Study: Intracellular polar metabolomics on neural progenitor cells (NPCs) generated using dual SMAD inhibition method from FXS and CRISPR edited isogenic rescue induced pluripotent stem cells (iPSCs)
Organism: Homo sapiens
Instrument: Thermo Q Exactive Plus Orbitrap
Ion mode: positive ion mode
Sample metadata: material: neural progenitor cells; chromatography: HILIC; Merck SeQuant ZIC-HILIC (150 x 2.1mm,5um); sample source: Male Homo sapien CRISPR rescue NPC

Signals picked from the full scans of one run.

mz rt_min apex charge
175.193 13.09 6.5e4 -
248.077 13.09 5.6e4 -
198.104 13.09 4.9e4 -
105.099 13.11 7.3e4 -
248.112 13.11 6.9e4 -
710.219 13.11 6.8e4 -
175.137 13.11 5.9e4 -
177.119 13.11 5.5e4 -
152.082 13.11 5.0e4 -
133.079 13.11 4.8e4 -
383.217 13.11 4.8e4 -
117.074 13.11 4.7e4 -
184.108 13.11 4.6e4 -
127.032 13.11 4.2e4 -
175.131 13.13 7.9e4 -
156.065 13.13 5.2e4 -
231.181 13.13 5.1e4 -
122.060 13.13 5.0e4 -
237.163 13.13 3.8e4 -
203.006 13.18 1.7e5 -
203.223 13.18 6.3e4 -
220.117 13.18 5.1e4 -
180.138 13.18 4.5e4 -
177.066 13.18 4.1e4 -
194.093 13.21 5.7e4 -
110.073 13.21 4.8e4 -
83.086 13.21 4.5e4 -
147.084 13.21 4.3e4 -
119.035 13.21 3.4e4 -
168.138 13.23 5.2e4 -
178.035 13.23 3.8e4 -
133.101 13.25 5.6e4 -
147.068 13.25 5.1e4 -
90.080 13.25 3.5e4 -
141.051 13.28 3.5e5 -
218.984 13.28 8.0e4 -
118.090 13.28 7.1e4 -
123.060 13.28 6.0e4 -
150.091 13.28 5.2e4 -
216.087 13.28 4.4e4 -
126.103 13.30 2.7e5 -
117.066 13.30 4.9e4 -
87.056 13.30 4.6e4 -
163.144 13.30 4.1e4 -
230.102 13.30 3.9e4 -
828.087 13.33 5.1e4 -
212.105 13.33 4.3e4 -
103.123 13.33 4.1e4 -
198.112 13.33 4.0e4 -
229.166 13.37 1.4e5 -
118.091 13.37 7.1e4 -
709.790 13.37 5.9e4 -
136.097 13.37 5.8e4 -
121.076 13.37 5.3e4 -
279.101 13.37 4.7e4 -
122.086 13.37 4.6e4 -
205.097 13.37 4.6e4 -
215.157 13.37 3.8e4 -
115.050 13.37 3.7e4 -
119.086 13.40 1.2e5 -
118.083 13.40 6.2e4 -
134.118 13.40 5.2e4 -
140.126 13.40 4.1e4 -
146.137 13.40 3.3e4 -
122.060 13.45 5.4e4 -
168.102 13.45 4.6e4 -
227.102 13.45 4.3e4 -
127.087 13.47 5.3e5 -
105.106 13.47 7.2e4 -
123.060 13.47 5.6e4 -
186.112 13.47 3.8e4 -
212.212 13.49 5.0e4 -
193.122 13.49 4.6e4 -
178.086 13.49 4.3e4 -
128.143 13.49 4.3e4 -
188.139 13.49 4.2e4 -
174.112 13.49 3.5e4 -
150.077 13.52 1.5e5 -
194.129 13.52 8.0e4 -
128.082 13.52 5.5e4 -
190.097 13.52 4.2e4 -
208.165 13.52 3.9e4 -
101.116 13.52 3.9e4 -
91.054 13.54 1.0e5 -
710.219 13.54 5.2e4 -
207.017 13.54 3.8e4 -
109.101 13.57 4.8e4 -
105.111 13.57 4.7e4 -
179.154 13.57 3.7e4 -
223.107 13.57 3.4e4 -
127.087 13.59 5.2e5 -
123.060 13.59 5.4e4 -
74.095 13.62 6.1e4 -
167.093 13.62 4.5e4 -
142.052 13.62 4.2e4 -
192.113 13.62 3.8e4 -
126.103 13.64 3.0e5 -
105.106 13.64 8.6e4 -
148.087 13.64 4.7e4 -
148.116 13.64 4.7e4 -
161.071 13.64 4.2e4 -
73.077 13.64 4.0e4 -
268.123 13.64 3.4e4 -
252.163 13.66 9.0e4 -
201.972 13.66 5.0e4 -
122.096 13.66 4.3e4 -
141.051 13.69 4.0e5 -
94.045 13.69 6.1e4 -
112.039 13.69 5.6e4 -
212.105 13.69 4.3e4 -
225.144 13.69 4.3e4 -
127.087 13.71 5.4e5 1
167.118 13.71 6.0e4 -
259.950 13.71 4.7e4 -
167.154 13.71 4.5e4 -
157.028 13.71 3.9e4 -
117.139 13.71 3.5e4 -
128.107 13.74 4.5e4 -
89.055 13.74 4.2e4 -
100.040 13.74 4.1e4 -
709.933 13.76 8.7e4 -
278.995 13.76 7.1e4 -
110.073 13.76 5.8e4 -
313.175 13.76 4.7e4 -
245.113 13.76 4.4e4 -
185.077 13.76 4.4e4 -
126.103 13.78 3.1e5 -
383.217 13.78 4.7e4 -
174.076 13.78 3.9e4 -
107.070 13.78 3.7e4 -
91.055 13.81 9.7e4 -
125.060 13.81 3.8e4 -
148.144 13.81 3.7e4 -
220.925 13.83 7.3e4 -
94.045 13.83 6.7e4 -
142.948 13.83 6.6e4 -
274.994 13.83 4.7e4 -
83.086 13.83 4.3e4 -
179.118 13.83 4.0e4 -
172.169 13.83 3.8e4 -
335.944 13.83 3.7e4 -
330.073 13.83 3.6e4 -
206.067 13.86 4.6e4 -
142.134 13.86 4.1e4 -
316.190 13.88 4.4e4 -
198.076 13.88 4.0e4 -
163.144 13.88 3.9e4 -
160.116 13.88 3.6e4 -
127.087 13.90 5.4e5 -
188.176 13.90 5.7e4 -
210.133 13.90 3.6e4 -
710.077 13.93 6.8e4 -
180.044 13.93 5.9e4 -
136.056 13.93 5.5e4 -
123.052 13.93 4.9e4 -
165.070 13.93 4.0e4 -
158.117 13.93 4.0e4 -
208.165 13.93 3.9e4 -
180.113 13.93 3.9e4 -
257.967 13.93 3.7e4 -
128.082 13.93 3.3e4 -
118.082 13.95 7.8e4 -
127.032 13.95 4.5e4 -
157.988 13.95 3.8e4 -
180.066 13.98 4.3e4 -
162.102 13.98 3.9e4 -
140.118 14.00 5.5e5 -
154.050 14.00 5.0e4 -
133.079 14.00 4.6e4 -
710.220 14.02 6.2e4 -
123.059 14.02 5.5e4 -
136.067 14.02 5.2e4 -
250.176 14.02 4.5e4 -
196.133 14.02 3.5e4 -
91.055 14.05 9.5e4 -
194.129 14.05 5.7e4 -
231.181 14.05 4.7e4 -
161.071 14.05 4.4e4 -
137.107 14.05 4.2e4 -
212.105 14.05 4.1e4 -
127.087 14.07 5.4e5 -
95.086 14.07 5.5e4 -
365.207 14.10 4.5e4 -
101.060 14.10 4.3e4 -
167.093 14.10 4.2e4 -
227.102 14.10 3.9e4 -
178.035 14.10 3.9e4 -
212.212 14.12 5.1e4 -
360.149 14.12 4.1e4 -
152.107 14.12 4.1e4 -
84.012 14.12 3.7e4 -
186.112 14.12 3.6e4 -
103.123 14.12 3.6e4 -
177.066 14.12 2.9e4 -
216.087 14.15 4.5e4 -
174.112 14.15 4.0e4 -
141.051 14.17 3.8e5 -
279.101 14.17 4.3e4 -
176.070 14.17 3.6e4 -
215.158 14.19 5.4e4 -
128.143 14.19 5.1e4 -
136.067 14.19 4.6e4 -
73.077 14.19 4.3e4 -
245.113 14.19 4.1e4 -
122.086 14.19 4.0e4 -
206.067 14.19 3.9e4 -
130.123 14.19 3.6e4 -
120.972 14.22 3.8e4 -
335.944 14.24 4.0e4 -
137.107 14.24 3.7e4 -
213.171 14.24 3.1e4 -
91.054 14.27 9.6e4 -
710.076 14.27 9.2e4 -
165.113 14.27 5.2e4 -
210.112 14.27 5.0e4 -
269.211 14.27 4.5e4 -
313.175 14.27 3.9e4 -
207.017 14.27 3.0e4 -
101.116 14.29 5.0e4 -
150.077 14.31 1.7e5 -
126.066 14.31 5.5e4 -
148.087 14.31 4.8e4 -
81.070 14.31 3.9e4 -
206.081 14.31 3.9e4 -
134.060 14.31 3.0e4 -
127.087 14.34 6.3e5 -
141.102 14.34 5.7e5 -
170.117 14.34 3.3e4 -
71.069 14.36 4.9e4 -
178.134 14.36 4.7e4 -
205.097 14.36 3.8e4 -
156.042 14.39 1.6e5 -
162.112 14.39 1.5e5 -
250.051 14.39 1.4e5 -
91.054 14.39 1.1e5 -
197.128 14.39 4.9e4 -
162.103 14.39 3.8e4 -
324.216 14.41 4.0e4 -
118.091 14.43 6.5e4 -
188.139 14.43 4.5e4 -
142.052 14.43 4.2e4 -
123.060 14.46 5.9e4 -
96.958 14.46 5.0e4 -
100.040 14.46 4.5e4 -
198.076 14.46 4.2e4 -
282.119 14.46 3.3e4 -
383.217 14.48 4.5e4 -
156.065 14.48 3.9e4 -
175.108 14.48 3.4e4 -
231.181 14.51 4.4e4 -
219.105 14.51 3.9e4 -
148.060 14.53 6.0e4 -
105.045 14.53 4.4e4 -
186.112 14.53 4.1e4 -
71.061 14.53 3.6e4 -
212.084 14.56 4.6e4 -
208.133 14.56 3.8e4 -
146.137 14.56 3.6e4 -
168.102 14.56 3.4e4 -
210.124 14.56 3.3e4 -
126.103 14.58 3.1e5 -
132.089 14.58 5.0e4 -
160.116 14.58 4.4e4 -
109.101 14.58 4.3e4 -
213.094 14.58 4.2e4 -
164.107 14.58 4.0e4 -
170.117 14.58 3.8e4 -
192.102 14.58 3.2e4 -
146.980 14.60 5.7e5 -
115.050 14.60 4.0e4 -
116.118 14.63 5.3e4 -
148.144 14.63 3.7e4 -
105.099 14.65 8.9e4 -
400.244 14.65 4.2e4 -
117.066 14.65 3.7e4 -
174.076 14.65 3.6e4 -
163.075 14.68 3.5e4 -
275.090 14.68 3.0e4 -
127.087 14.70 5.5e5 -
123.059 14.70 6.0e4 -
184.097 14.70 4.5e4 -
136.067 14.70 4.2e4 -
107.070 14.70 3.8e4 -
192.138 14.72 4.6e4 -
172.169 14.72 4.5e4 -
259.950 14.75 4.5e4 -
180.138 14.75 4.2e4 -
194.093 14.75 3.9e4 -
193.122 14.77 4.3e4 -
219.105 14.77 3.8e4 -
147.983 14.77 3.8e4 -
118.090 14.82 8.1e4 -
167.106 14.82 3.7e4 -
140.021 14.84 4.6e4 -
124.112 14.84 4.5e4 -
190.086 14.84 3.6e4 -
210.133 14.87 3.8e4 -
126.103 14.89 2.9e5 -
118.091 14.89 7.6e4 -
105.106 14.89 7.3e4 -
197.128 14.89 5.3e4 -
128.107 14.89 4.4e4 -
91.054 14.92 9.3e4 -
110.073 14.92 5.1e4 -
216.087 14.92 4.5e4 -
240.142 14.92 3.5e4 -
365.207 14.92 3.4e4 -
127.087 14.94 5.6e5 -
149.013 14.94 6.2e4 -
161.071 14.94 4.6e4 -
116.118 14.94 4.5e4 -
122.086 14.94 4.2e4 -
192.098 14.94 4.1e4 -
215.157 14.94 3.9e4 -
152.082 14.94 3.8e4 -
148.087 14.97 4.4e4 -
118.082 14.99 6.6e4 -
383.217 14.99 5.1e4 -
154.050 14.99 4.2e4 -
122.077 14.99 3.8e4 -
91.055 15.01 1.2e5 -
194.129 15.01 4.1e4 -
248.196 15.01 3.7e4 -
146.137 15.01 3.4e4 -
196.097 15.01 3.2e4 -
313.175 15.04 5.3e4 -
154.097 15.04 5.2e4 -
165.070 15.04 3.6e4 -
175.108 15.04 3.6e4 -
259.950 15.06 4.4e4 -
316.189 15.06 4.2e4 -
122.097 15.06 3.5e4 -
161.092 15.06 3.1e4 -
145.985 15.09 8.7e4 -
126.103 15.11 2.5e5 -
150.055 15.11 5.9e4 -
89.055 15.11 4.2e4 -
272.185 15.13 5.1e4 -
205.086 15.13 4.4e4 -
156.065 15.13 3.9e4 -
167.154 15.13 3.8e4 -
150.077 15.16 1.6e5 -
235.913 15.16 4.6e4 -
140.126 15.16 4.3e4 -
194.093 15.16 4.0e4 -
103.956 15.18 6.7e4 -
178.086 15.18 5.2e4 -
150.091 15.18 5.2e4 -
400.244 15.18 4.0e4 -
230.102 15.18 3.5e4 -
127.087 15.21 5.6e5 -
212.105 15.21 4.3e4 -
245.113 15.23 4.0e4 -
208.133 15.23 3.5e4 -
73.077 15.23 3.5e4 -
150.077 15.25 1.5e5 -
157.028 15.25 4.0e4 -
487.890 15.25 3.9e4 -
163.144 15.25 3.8e4 -
378.900 15.25 3.8e4 -
105.106 15.28 8.7e4 -
136.067 15.28 5.8e4 -
201.972 15.28 4.2e4 -
162.102 15.28 3.8e4 -
709.933 15.30 6.8e4 -
120.066 15.30 4.8e4 -
175.090 15.30 4.8e4 -
195.088 15.30 3.0e4 -
127.032 15.33 4.2e4 -
198.112 15.33 4.1e4 -
122.086 15.33 4.0e4 -
91.054 15.35 1.0e5 -
118.091 15.35 6.7e4 -
233.914 15.35 5.6e4 -
147.984 15.35 4.8e4 -
142.134 15.35 4.5e4 -
234.185 15.38 3.6e4 -
227.102 15.38 3.5e4 -
437.925 15.38 3.2e4 -
154.097 15.40 4.4e4 -
152.082 15.40 4.1e4 -
154.050 15.40 3.4e4 -
138.102 15.42 6.4e5 -
127.087 15.42 5.9e5 -
136.067 15.42 4.8e4 -
250.093 15.42 4.6e4 -
215.157 15.42 4.5e4 -
225.144 15.42 4.5e4 -
147.055 15.42 3.9e4 -
163.144 15.45 4.3e4 -
206.081 15.45 4.2e4 -
194.129 15.45 4.2e4 -
250.176 15.45 4.1e4 -
487.890 15.45 3.7e4 -
75.094 15.45 3.7e4 -
188.139 15.47 4.8e4 -
168.102 15.47 4.7e4 -
208.133 15.47 4.6e4 -
126.103 15.50 2.6e5 -
91.055 15.50 1.1e5 -
